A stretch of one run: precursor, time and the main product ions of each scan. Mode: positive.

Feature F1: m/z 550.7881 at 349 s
116.0698   14; 136.0752   10; 171.1495   5; 183.1490   5; 211.1441   5; 213.0869   6; 217.1339   4; 227.1029   4; 229.1554   4; 230.1134   100; 231.1170   11; 235.1441   13; 245.1280   6; 263.1393   10; 316.1502   8; 326.2077   8; 337.2231   11; 360.1924   3; 365.2185   12; 419.7276   7; 420.2295   3; 550.7927   3

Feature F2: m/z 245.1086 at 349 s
96.0805   24; 98.0587   43; 103.0530   31; 105.0691   65; 106.0648   23; 115.0532   41; 117.0656   31; 118.0630   27; 120.0804   65; 128.0617   42; 129.0674   38; 130.0655   42; 131.0531   22; 143.0857   62; 146.0595   26; 153.0673   42; 154.0735   100; 156.0792   37; 156.0927   41; 160.0758   37; 167.0826   25; 168.0797   30; 170.0973   78; 171.1143   61; 172.1079   29; 183.1045   49; 184.1106   22; 187.1233   22; 188.1077   31; 190.1196   27; 198.1285   93; 212.1070   23; 213.1385   34; 229.1340   48; 242.1197   33; 243.1147   50

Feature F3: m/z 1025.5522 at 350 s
120.0799   10; 126.0535   5; 148.0599   5; 195.1130   6; 197.1284   7; 199.1441   8; 217.1334   6; 229.1548   6; 245.1154   16; 342.1811   27; 343.1848   6; 355.1616   9; 356.1478   5; 358.2122   6; 373.1733   10; 427.2693   9; 455.2650   30; 456.2674   9; 472.2911   8; 486.2696   9; 554.3337   6; 555.3295   9; 583.3227   54; 584.3245   22; 585.3250   4; 653.4015   10; 654.4009   6; 682.3904   11; 683.3930   6; 781.4564   40; 782.4570   17; 783.4590   4; 827.4248   100; 828.4242   46; 829.4244   11; 1025.5564   69

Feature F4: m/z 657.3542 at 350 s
116.0703   4; 120.0797   7; 124.0755   3; 127.0857   7; 155.0809   19; 169.1334   3; 174.0551   9; 183.1494   5; 197.1283   5; 211.1441   4; 215.1385   3; 217.1330   6; 229.1546   100; 230.1134   14; 230.1573   11; 244.1295   10; 245.1274   5; 263.1398   4; 284.1390   5; 302.1501   8; 360.1927   14; 376.2231   10; 429.2143   3; 473.2752   5; 512.2859   3; 530.2964   10; 639.3488   5; 657.3612   12

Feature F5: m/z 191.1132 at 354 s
106.0647   3; 107.0591   7; 108.0796   8; 118.0643   7; 135.0551   3; 135.0913   16; 150.0909   4; 163.0867   100; 164.0900   10; 164.1060   8

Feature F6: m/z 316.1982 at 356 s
95.0591   22; 96.0797   4; 107.0597   5; 110.0698   8; 112.0752   7; 116.0483   11; 116.0696   41; 120.0803   8; 122.0582   5; 124.0742   4; 126.1018   8; 128.0682   5; 135.0928   4; 144.0435   100; 145.0466   12; 147.0923   4; 156.0819   5; 160.0830   4; 164.1179   98; 165.1202   6; 168.0649   20; 168.1385   17; 169.1346   8; 185.1637   6; 192.1137   12; 213.1586   7; 226.1235   8; 227.1182   7; 229.1552   4; 232.1336   9; 253.1346   5; 254.1196   5; 277.2031   7; 281.1673   4; 282.1491   7; 305.1962   8

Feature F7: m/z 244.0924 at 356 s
95.0844   13; 103.0546   25; 105.0396   14; 107.0487   17; 110.0581   16; 115.0527   13; 118.0644   13; 120.0802   90; 121.0651   15; 121.0875   27; 122.0607   17; 122.0952   49; 128.0637   17; 131.0491   15; 132.0800   23; 134.0965   22; 137.0814   17; 140.1067   16; 144.0816   12; 145.0644   14; 146.0580   12; 148.1134   15; 154.0715   16; 156.0811   14; 165.0789   23; 166.0818   13; 168.1016   22; 169.1064   14; 189.1011   12; 190.1097   24; 194.1167   100; 195.1239   16; 196.1312   12; 202.1113   16; 227.1202   12; 242.1650   12

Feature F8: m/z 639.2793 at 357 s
110.0703   7; 116.0699   12; 120.0800   5; 136.0754   4; 147.0750   4; 169.1333   28; 183.1489   13; 185.1639   8; 191.1178   13; 197.1284   27; 201.1254   4; 211.1438   17; 213.1244   4; 213.1592   22; 215.1379   12; 217.1337   5; 219.1132   10; 229.1546   100; 230.1133   10; 230.1582   15; 244.1284   15; 245.1296   5; 255.1127   4; 263.1389   9; 285.1711   8; 300.1919   5; 310.2117   19; 311.2171   4; 326.2071   6; 338.1854   6; 366.1807   11; 381.2856   5; 409.2800   15; 425.2755   16; 594.3266   8; 637.4260   5

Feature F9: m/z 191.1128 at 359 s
106.0645   4; 107.0594   6; 108.0796   7; 118.0641   6; 120.0797   3; 135.0912   12; 163.0867   100; 164.0899   9; 164.1053   4

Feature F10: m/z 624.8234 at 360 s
110.0706   6; 116.0698   100; 120.0800   6; 133.0597   16; 171.0768   6; 173.0710   9; 174.0547   13; 183.1510   6; 187.1077   5; 189.0870   10; 211.1438   8; 213.1232   6; 215.1391   19; 217.0820   17; 217.1168   5; 229.1542   52; 230.1136   41; 230.1573   7; 231.1133   7; 243.1334   14; 244.1302   17; 245.1132   24; 251.1519   5; 305.1965   10; 316.1495   10; 326.2085   13; 344.1811   21; 413.2740   6; 415.2188   5; 472.2415   5; 510.7561   7; 527.1998   6; 567.2968   8; 583.3228   6; 621.8655   7; 624.8284   46

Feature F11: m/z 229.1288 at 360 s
98.0595   10; 103.0532   16; 105.0689   13; 107.0475   21; 115.0522   25; 117.0688   13; 120.0791   28; 122.0835   11; 125.0709   15; 128.0608   26; 129.0710   65; 131.0836   19; 137.0834   25; 141.0690   23; 143.0723   10; 152.0611   10; 153.0462   24; 153.0698   11; 156.0799   100; 157.0634   12; 157.0837   20; 157.0996   12; 159.0802   13; 167.0849   30; 176.1294   14; 179.0815   14; 179.1175   17; 180.0803   10; 181.0971   11; 183.0938   11; 184.1118   70; 185.0983   17; 186.1158   14; 202.1222   11; 212.1068   56; 213.1107   19

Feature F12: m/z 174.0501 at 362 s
95.0489   7; 98.0599   6; 100.1168   8; 102.0331   7; 102.0469   6; 103.0400   9; 103.0521   12; 104.0479   23; 104.0615   9; 105.0501   10; 112.0743   7; 115.0353   7; 115.0523   21; 116.0701   10; 117.0557   30; 118.0646   65; 120.0807   7; 121.0794   7; 128.0491   83; 128.0867   10; 129.0458   10; 130.0387   10; 130.0667   7; 132.0444   100; 132.0775   7; 132.9908   6; 133.0466   19; 145.0624   6; 145.0778   8; 146.0592   34; 147.0630   9; 148.1132   6; 150.0379   7; 158.0943   8; 166.0710   6; 172.0133   10

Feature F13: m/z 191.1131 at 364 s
106.0641   3; 107.0594   6; 108.0795   7; 118.0643   6; 135.0911   12; 163.0866   100; 164.0901   9

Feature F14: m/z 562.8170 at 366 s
101.0699   5; 118.0853   42; 120.0801   4; 171.1490   53; 172.1523   5; 199.1076   23; 199.1439   41; 200.1472   5; 227.1025   40; 228.1057   4; 229.1178   8; 245.1263   5; 247.1288   6; 292.1656   17; 326.1707   11; 340.6920   12; 341.1940   5; 342.1809   10; 344.1813   100; 345.1845   16; 391.2168   11; 391.7183   5; 405.2131   30; 405.7150   13; 427.2704   4; 454.7475   7; 455.2632   18; 456.2682   4; 463.7525   36; 464.2542   18; 464.7555   6; 472.2397   6; 472.2912   8; 486.2704   4; 555.3286   5; 562.8198   4

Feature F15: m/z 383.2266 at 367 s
116.0691   5; 144.0431   4; 163.0866   15; 190.1102   3; 191.1177   100; 192.1216   12; 193.1330   6; 206.1056   3; 368.1765   4

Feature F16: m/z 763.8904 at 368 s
116.0695   7; 147.0765   8; 148.0576   3; 183.1486   5; 215.1384   7; 217.1341   4; 222.1224   4; 226.1193   4; 227.1021   3; 229.1547   12; 230.1137   13; 244.1290   100; 245.1298   16; 263.1387   3; 312.1932   4; 326.2070   15; 327.2109   4; 333.1625   5; 341.2162   6; 344.1811   3; 360.1918   9; 365.2166   5; 428.2146   25; 429.2186   10; 440.2479   3; 507.2580   4; 514.2859   5; 527.2850   4; 581.7921   4; 582.2971   4; 656.3227   5; 724.4409   4; 760.3715   5; 761.3545   9; 761.4053   3; 762.3655   4

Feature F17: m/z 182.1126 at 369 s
95.0714   10; 104.0604   3; 105.0436   6; 106.0641   42; 107.0706   9; 107.0835   6; 108.0797   100; 109.0831   8; 117.0688   3; 119.0845   11; 120.0799   84; 121.0875   97; 122.0922   7; 134.0956   14; 135.1030   8; 136.1113   100; 137.1149   10; 149.0829   10; 164.1069   59; 165.1102   6

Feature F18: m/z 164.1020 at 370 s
95.0483   6; 95.0718   7; 103.0539   4; 105.0435   12; 106.0640   41; 107.0685   12; 107.0833   8; 108.0433   5; 108.0798   100; 109.0826   7; 116.0487   4; 117.0569   10; 118.0640   12; 119.0588   10; 119.0859   4; 120.0804   83; 121.0872   65; 122.0948   5; 134.0967   13; 135.0552   5; 135.0920   13; 136.1110   70; 137.1146   9; 146.0956   3; 149.0837   10; 162.0780   3

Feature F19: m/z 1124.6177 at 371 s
120.0804   6; 199.1447   10; 227.1027   5; 229.1189   6; 245.1268   8; 296.1956   7; 314.1877   5; 342.1809   30; 343.1834   6; 344.1821   24; 358.2106   7; 427.2686   9; 454.2281   9; 455.2646   38; 456.2680   8; 472.2399   18; 472.2912   11; 473.2421   6; 486.2697   11; 555.3290   12; 583.3229   83; 584.3257   30; 585.3276   7; 653.4008   15; 654.4006   6; 682.3903   9; 781.4568   63; 782.4597   27; 783.4601   7; 827.4258   16; 828.4265   7; 880.5211   8; 926.4894   100; 927.4919   52; 928.4939   14; 1124.6223   87

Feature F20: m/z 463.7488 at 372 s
116.0700   3; 174.0549   15; 191.1178   100; 192.1209   12; 271.1410   3; 274.1063   3; 344.1826   4

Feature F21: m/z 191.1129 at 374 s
107.0593   5; 108.0796   6; 118.0641   5; 135.0910   12; 163.0864   100; 164.0896   10

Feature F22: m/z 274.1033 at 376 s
100.0749   11; 105.0328   36; 112.0745   70; 115.0525   17; 128.0487   13; 128.0677   21; 129.0693   35; 130.0663   13; 135.0541   22; 140.0719   18; 144.0793   12; 146.0603   16; 156.0798   71; 157.0652   14; 160.0220   18; 160.1129   17; 163.0870   69; 164.0904   34; 164.1065   23; 168.1365   13; 172.1112   18; 182.0952   18; 184.1121   37; 190.1096   19; 191.1173   81; 192.1205   53; 193.1323   22; 203.1171   20; 212.1079   42; 218.1539   13; 228.1018   100; 229.1074   26; 238.0863   25; 256.0972   70; 257.1007   15; 272.2111   11

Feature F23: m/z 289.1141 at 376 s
116.0483   5; 117.0560   3; 118.0641   78; 119.0674   6; 128.0492   10; 130.0644   10; 131.0601   4; 132.0437   10; 143.0598   33; 144.0437   42; 145.0473   5; 145.0753   100; 146.0785   8; 156.0436   9; 172.0404   4; 173.0711   5; 189.0653   3; 217.0607   26; 227.1173   6; 243.1129   5; 289.1182   8

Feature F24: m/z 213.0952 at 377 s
97.0651   26; 98.0582   100; 99.0922   56; 109.0797   19; 110.0579   31; 114.0910   63; 115.0533   67; 118.0646   43; 122.0943   20; 127.0932   19; 128.0463   27; 128.0615   33; 129.0697   24; 130.0860   26; 131.0567   26; 135.0911   19; 136.0782   25; 138.1270   57; 140.0504   22; 142.0654   25; 143.0847   41; 144.0423   21; 145.0619   19; 153.0636   40; 154.0732   43; 163.0820   20; 164.0740   20; 164.1056   32; 167.0627   51; 168.1403   25; 169.0847   24; 170.0948   40; 183.1493   26; 189.1024   24; 209.1258   23; 211.1436   86

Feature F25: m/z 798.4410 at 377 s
154.1584   7; 198.1488   4; 213.0873   5; 229.1542   4; 230.1132   100; 231.1164   10; 283.2015   27; 284.2049   4; 298.1869   5; 311.1965   61; 312.1999   10; 327.1902   4; 329.1820   7; 355.1865   10; 424.2800   44; 425.2832   10; 468.2707   6; 523.3481   22; 524.3518   6; 567.3376   5; 754.4562   3; 798.4454   10

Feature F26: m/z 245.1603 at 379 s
98.0590   21; 103.0538   23; 105.0699   31; 115.0529   27; 117.0689   17; 120.0800   65; 128.0616   25; 130.0651   21; 130.0868   68; 132.0806   24; 134.0944   18; 143.0709   31; 144.0818   18; 144.0994   24; 146.0599   20; 154.0725   20; 159.0913   25; 160.1094   24; 172.1093   17; 174.1258   31; 188.1282   24; 188.1455   28; 189.1023   21; 189.1400   17; 190.1088   18; 199.1250   24; 202.1219   93; 203.1222   21; 205.1579   42; 215.1183   34; 217.1341   58; 217.1688   25; 227.1179   100; 228.1185   19; 230.1413   39; 232.1731   17

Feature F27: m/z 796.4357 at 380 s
133.0604   3; 154.1586   7; 198.1489   3; 213.0871   4; 230.1133   100; 231.1163   9; 283.2015   24; 284.2048   3; 311.1963   60; 312.1996   11; 329.1817   9; 355.1861   10; 424.2800   47; 425.2833   10; 468.2687   6; 495.3537   3; 523.3480   28; 524.3513   8; 567.3391   6

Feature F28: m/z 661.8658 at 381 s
101.0703   6; 116.0689   3; 120.0801   5; 213.1225   3; 227.1022   4; 229.1546   23; 230.1130   7; 244.1287   12; 245.1132   100; 246.1166   14; 296.1963   4; 298.1757   4; 326.2074   32; 327.2101   4; 344.1815   8; 345.7143   4; 355.1613   3; 397.2441   6; 455.2652   3; 475.7912   5; 496.3124   11; 583.3218   7; 584.3295   3; 661.8653   3

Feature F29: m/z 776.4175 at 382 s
116.0704   14; 183.1490   10; 196.1332   52; 211.1442   16; 213.1218   9; 215.1380   27; 229.1556   43; 230.1148   34; 230.1566   8; 244.1296   32; 245.1133   100; 246.1171   19; 284.1248   11; 326.2063   27; 327.2066   9; 331.1604   11; 341.1839   12; 342.1790   9; 344.1862   7; 359.1953   14; 360.1944   15; 415.2189   66; 416.2222   17; 428.2141   10; 440.2491   9; 473.2768   9; 527.2769   8; 583.3248   15; 584.3219   8; 626.3546   9; 725.4184   31; 726.4167   11; 772.4167   16; 773.4290   13; 774.4193   14; 776.4288   8

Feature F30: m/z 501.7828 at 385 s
116.0702   11; 120.0803   9; 127.0863   4; 136.0754   21; 155.0808   13; 183.1485   5; 185.1648   42; 186.1679   4; 213.1596   48; 214.1623   4; 217.1330   13; 229.1544   100; 230.1582   13; 233.1291   4; 244.1285   9; 245.1286   15; 246.1320   5; 261.1216   6; 263.1374   5; 286.1762   17; 330.1631   3; 331.2002   3; 337.2251   3; 376.2226   12; 383.2290   56; 384.2327   11; 387.7142   4; 388.1867   4; 395.7120   7; 399.2025   12; 408.1909   7; 436.2414   4; 473.2747   4; 501.7867   15

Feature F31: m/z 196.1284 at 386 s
96.0795   9; 98.0583   17; 105.0698   7; 106.0642   17; 107.0476   8; 107.0828   6; 108.0792   25; 109.0853   6; 118.0653   10; 119.0725   8; 120.0804   18; 122.0595   12; 122.0943   7; 124.1115   9; 130.0633   6; 132.0798   10; 134.0954   10; 135.0529   6; 136.0749   14; 136.1104   19; 138.1261   6; 140.0699   14; 148.1112   15; 149.0737   5; 150.0911   39; 150.1258   11; 152.0688   8; 153.0749   7; 154.0746   13; 163.0867   21; 164.1068   100; 165.1088   16; 176.1071   8; 178.1236   12; 193.1334   33; 194.1179   9

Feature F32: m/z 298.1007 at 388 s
103.0523   7; 105.0325   3; 106.0639   3; 107.0478   100; 108.0514   6; 118.0647   19; 120.0432   13; 120.0803   14; 121.0284   4; 122.0964   4; 124.0750   4; 131.0854   14; 132.0881   3; 135.0432   58; 135.0669   6; 135.0925   7; 136.0470   6; 148.1111   6; 152.0696   11; 164.0702   9; 176.1044   4; 184.0983   3; 193.0999   3; 194.1179   6; 197.1071   18; 211.1237   7; 212.1300   3; 252.1013   12; 253.1028   4; 253.1701   31; 254.1723   5

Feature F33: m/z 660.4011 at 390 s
110.0701   30; 116.0699   13; 120.0796   3; 183.1490   21; 194.1289   30; 195.1309   4; 211.1438   37; 212.1476   4; 222.1234   100; 223.1271   12; 229.1545   15; 244.1292   4; 245.1131   21; 267.1346   5; 324.2279   6; 326.2072   25; 327.2096   5; 335.2076   54; 336.2106   13; 432.2598   7; 439.2909   11; 545.3435   12; 546.3467   4; 660.4057   25

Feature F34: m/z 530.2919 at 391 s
101.0684   5; 110.0701   8; 115.0849   5; 116.0689   15; 120.0803   17; 124.1109   8; 127.0859   11; 128.0703   5; 129.1011   6; 130.0652   4; 136.0740   5; 142.1223   5; 155.0801   34; 156.0822   4; 169.1337   4; 171.1483   5; 174.1268   4; 176.1078   4; 183.1486   6; 211.1451   4; 215.1380   10; 217.1347   5; 227.1024   5; 229.1546   100; 230.1160   4; 230.1591   9; 231.1611   4; 232.1318   4; 244.1275   4; 245.1167   6; 248.1270   15; 249.1299   4; 275.1720   4; 284.1384   3; 302.1510   4; 399.2025   3

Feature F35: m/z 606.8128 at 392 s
133.0601   3; 136.0753   6; 183.1494   3; 184.1327   5; 213.0873   4; 229.1555   5; 230.1134   100; 231.1162   11; 245.1272   4; 303.2062   6; 331.2024   12; 337.2234   10; 344.1814   4; 347.1962   7; 365.2186   12; 375.1916   4; 399.2015   3; 575.3229   4

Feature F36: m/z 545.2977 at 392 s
110.0711   13; 116.0698   90; 120.0798   17; 128.0687   13; 129.1015   7; 136.0752   15; 155.0815   22; 173.1300   14; 183.1496   14; 194.1173   14; 200.1086   7; 200.1392   8; 201.1229   36; 211.1449   7; 213.1586   8; 215.1407   16; 227.1040   10; 228.1052   8; 229.1548   100; 230.1123   9; 230.1580   13; 244.1311   20; 245.1247   12; 248.1254   30; 263.1381   16; 286.1749   10; 300.1902   17; 316.1869   9; 316.6913   7; 317.1931   7; 326.2073   32; 327.2129   12; 383.2278   25; 463.2592   8; 524.2739   7; 543.2816   7

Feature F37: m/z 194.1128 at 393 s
95.0357   13; 95.0476   8; 95.0708   7; 96.0425   11; 96.0797   49; 98.0589   11; 105.0693   9; 106.0642   13; 107.0589   8; 108.0437   7; 108.0797   20; 118.0641   10; 120.0797   11; 122.0590   21; 122.0945   14; 123.0672   64; 123.1032   6; 124.0746   40; 133.0869   8; 134.0943   10; 135.0918   15; 136.0745   6; 136.1109   13; 138.1268   18; 148.1108   8; 150.0904   27; 151.0622   55; 152.0698   51; 153.0730   10; 154.0739   9; 163.0869   100; 164.0898   20; 164.1071   66; 165.1111   7; 176.1073   7; 191.1180   28

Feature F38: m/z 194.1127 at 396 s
95.0352   14; 95.0478   6; 95.0714   13; 96.0428   9; 96.0793   60; 98.0584   6; 105.0686   5; 106.0648   13; 107.0699   7; 108.0793   19; 118.0646   7; 120.0788   10; 122.0588   21; 122.0950   5; 123.0669   75; 123.1024   8; 124.0748   68; 133.0881   7; 134.0950   9; 135.0914   14; 136.0756   6; 136.1115   6; 138.0534   6; 138.1268   34; 148.1112   8; 150.0901   24; 151.0623   68; 152.0697   100; 153.0730   10; 154.0726   5; 163.0868   78; 164.1067   58; 165.1086   7; 176.1060   9; 178.1205   10; 191.1171   25

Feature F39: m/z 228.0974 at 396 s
96.0433   3; 96.0793   14; 103.0530   4; 110.0591   3; 114.0910   4; 115.0528   18; 117.0689   4; 122.0588   6; 123.0672   18; 124.0749   22; 128.0612   28; 129.0687   40; 130.0654   8; 138.1271   10; 141.0692   6; 142.0765   8; 143.0828   4; 144.0803   9; 151.0620   22; 152.0699   40; 153.0709   6; 155.0602   6; 155.0846   8; 156.0818   4; 157.0647   4; 157.0885   5; 170.0962   8; 172.1120   67; 173.1158   8; 194.1175   100; 195.1210   11; 200.1074   7

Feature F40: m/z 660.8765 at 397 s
101.0697   6; 116.0698   5; 120.0793   3; 169.1337   7; 197.1288   8; 199.1083   9; 227.1026   25; 228.1039   5; 229.1192   4; 229.1544   18; 230.1135   7; 242.1499   5; 244.1290   4; 245.1130   10; 246.1150   3; 247.1297   5; 295.1891   5; 296.1967   19; 326.1714   5; 326.2063   7; 342.1820   4; 344.1814   100; 345.1844   16; 367.2716   3; 395.2650   23; 396.2679   5; 425.2664   6; 425.7663   4; 455.2644   4; 472.2397   6; 472.2897   4; 489.2964   6; 489.7949   4; 492.3188   5; 583.3229   11; 660.8809   9

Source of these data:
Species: Photorhabdus or Xenorhabdus
Acquired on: impact
Preparation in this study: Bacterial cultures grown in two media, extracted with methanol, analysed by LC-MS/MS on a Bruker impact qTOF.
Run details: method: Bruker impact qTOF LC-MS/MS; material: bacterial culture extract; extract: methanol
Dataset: PhotoXeno Thai screen
Repository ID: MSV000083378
